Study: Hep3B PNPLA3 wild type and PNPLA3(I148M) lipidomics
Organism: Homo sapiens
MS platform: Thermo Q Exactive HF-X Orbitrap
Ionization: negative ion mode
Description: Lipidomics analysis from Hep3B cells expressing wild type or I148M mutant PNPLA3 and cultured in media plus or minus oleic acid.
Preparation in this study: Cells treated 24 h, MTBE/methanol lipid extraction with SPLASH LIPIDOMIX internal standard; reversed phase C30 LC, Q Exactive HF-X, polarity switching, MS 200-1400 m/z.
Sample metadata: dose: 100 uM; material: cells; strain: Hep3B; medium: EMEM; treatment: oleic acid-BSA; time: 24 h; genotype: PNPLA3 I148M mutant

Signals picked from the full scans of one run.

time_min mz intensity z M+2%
20.40 521.9131 2.1e5 1 -
20.40 656.8854 1.0e5 - -
20.40 442.8939 8.3e4 - -
20.40 953.7815 7.5e4 1 -
20.40 569.5144 7.2e4 1 -
20.40 793.6291 6.3e4 - -
20.40 640.5954 5.3e4 - -
20.40 797.6029 5.2e4 - -
20.40 372.9017 4.4e4 - -
20.40 369.9647 4.2e4 - -
20.40 418.9586 4.2e4 - -
20.40 637.5903 3.8e4 - -
20.42 555.4985 2.9e5 - -
20.42 514.8930 1.2e5 - -
20.42 214.4889 9.2e4 - -
20.42 248.9318 7.7e4 - -
20.42 454.4347 7.2e4 - -
20.42 814.6009 5.8e4 - -
20.42 762.6029 5.8e4 - -
20.42 582.8806 5.5e4 - -
20.42 396.9675 4.4e4 - -
20.42 223.0281 4.1e4 - -
20.42 248.7134 3.9e4 - -
20.43 402.9845 1.5e5 - -
20.43 400.9091 1.5e5 - -
20.43 367.9607 5.5e4 - -
20.43 498.9165 4.3e4 - -
20.43 401.9253 4.0e4 - -
20.43 506.9818 3.7e4 - -
20.44 248.9359 8.2e4 - -
20.44 435.8939 7.5e4 - -
20.46 334.9972 1.7e5 - -
20.46 430.0690 9.2e4 - -
20.46 695.6549 6.1e4 - -
20.46 1003.7977 4.5e4 1 -
20.46 830.5924 4.1e4 - -
20.46 440.8892 3.8e4 - -
20.48 635.6348 1.1e5 - -
20.48 317.9512 8.2e4 - -
20.48 915.7658 6.9e4 - -
